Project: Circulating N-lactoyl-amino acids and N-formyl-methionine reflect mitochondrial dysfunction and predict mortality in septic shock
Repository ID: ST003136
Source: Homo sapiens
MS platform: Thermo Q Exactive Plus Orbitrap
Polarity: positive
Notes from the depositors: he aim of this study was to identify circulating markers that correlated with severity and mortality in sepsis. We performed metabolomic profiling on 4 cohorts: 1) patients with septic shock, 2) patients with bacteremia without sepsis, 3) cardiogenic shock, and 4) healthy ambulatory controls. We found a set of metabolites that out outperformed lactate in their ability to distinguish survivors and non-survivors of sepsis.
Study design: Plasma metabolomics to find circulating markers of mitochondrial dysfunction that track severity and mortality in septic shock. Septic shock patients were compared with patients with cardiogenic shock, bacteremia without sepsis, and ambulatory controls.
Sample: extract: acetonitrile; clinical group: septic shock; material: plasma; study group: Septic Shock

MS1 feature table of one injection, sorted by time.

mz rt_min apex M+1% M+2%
120.081 5.21 3.8e5 - -
365.105 5.21 3.4e5 - -
281.113 5.21 2.8e5 - -
254.088 5.21 2.4e5 - -
371.125 5.21 2.3e5 - -
339.037 5.21 2.0e5 - -
214.130 5.21 1.9e5 - -
133.059 5.21 1.8e5 - -
104.075 5.21 1.5e5 - -
469.973 5.21 1.4e5 - -
99.044 5.21 1.3e5 - -
392.166 5.21 1.3e5 - -
281.164 5.21 1.3e5 - -
293.098 5.21 1.2e5 - -
474.967 5.21 1.2e5 - -
479.203 5.21 1.2e5 - -
301.118 5.21 1.0e5 - -
150.086 5.21 1.0e5 - -
195.088 5.21 7.7e4 - -
198.076 5.21 7.2e4 - -
112.076 5.21 6.8e4 - -
115.049 5.21 6.4e4 - -
408.179 5.21 5.8e4 - -
477.212 5.21 5.3e4 - -
225.207 5.21 4.5e4 - -
402.053 5.23 7.9e5 16 -
80.049 5.23 7.9e5 7 -
201.030 5.23 5.2e5 - -
104.074 5.23 3.4e5 - -
104.074 5.23 3.1e5 - -
86.060 5.23 2.7e5 - -
574.083 5.23 2.6e5 - -
215.139 5.23 2.0e5 - -
179.048 5.23 1.7e5 - -
285.116 5.23 1.5e5 - -
96.044 5.23 1.4e5 - -
188.092 5.23 1.4e5 - -
409.112 5.23 1.4e5 - -
188.070 5.23 1.1e5 - -
283.140 5.23 1.1e5 - -
226.071 5.23 9.7e4 - -
144.982 5.23 9.0e4 - -
112.050 5.23 9.0e4 - -
142.086 5.23 7.8e4 - -
167.089 5.23 6.5e4 - -
103.054 5.23 5.1e4 - -
421.151 5.23 5.1e4 - -
404.157 5.23 5.1e4 - -
154.061 5.23 4.4e4 - -
76.039 5.23 4.2e4 - -
268.051 5.24 5.5e5 - -
343.063 5.24 4.4e5 - -
164.092 5.24 2.9e5 - -
261.088 5.24 2.5e5 - -
127.032 5.24 1.9e5 - -
231.093 5.24 1.5e5 - -
349.150 5.24 1.5e5 - -
240.061 5.24 1.2e5 - -
288.087 5.24 5.6e4 - -
314.147 5.24 4.6e4 - -
484.130 5.24 4.5e4 - -
154.086 5.24 3.1e4 - -
476.191 5.26 6.7e5 28 -
146.092 5.26 4.5e5 - -
413.141 5.26 3.9e5 - -
191.102 5.26 2.3e5 - -
382.090 5.26 1.8e5 - -
81.045 5.26 1.6e5 - -
147.113 5.26 1.5e5 - -
110.060 5.26 1.5e5 - -
208.088 5.26 1.1e5 - -
82.065 5.26 9.9e4 - -
202.082 5.26 9.7e4 - -
326.123 5.26 8.2e4 - -
386.124 5.26 6.6e4 - -
208.118 5.26 5.9e4 - -
254.100 5.26 5.2e4 - -
507.065 5.26 5.1e4 - -
210.073 5.26 4.0e4 - -
184.085 5.26 3.9e4 - -
263.074 5.28 6.7e5 9 -
104.107 5.28 6.0e5 - -
127.050 5.28 5.6e5 - -
191.017 5.28 5.3e5 - -
262.128 5.28 4.9e5 - -
114.066 5.28 4.9e5 - -
205.118 5.28 4.5e5 - -
132.077 5.28 4.5e5 - -
318.095 5.28 4.3e5 - -
285.156 5.28 4.1e5 - -
170.092 5.28 3.8e5 - -
156.077 5.28 3.3e5 - -
198.124 5.28 3.0e5 - -
334.139 5.28 2.3e5 - -
190.107 5.28 1.9e5 - -
307.138 5.28 1.7e5 - -
324.114 5.28 1.6e5 - -
202.101 5.28 1.4e5 - -
359.045 5.28 1.3e5 - -
110.071 5.28 1.3e5 - -
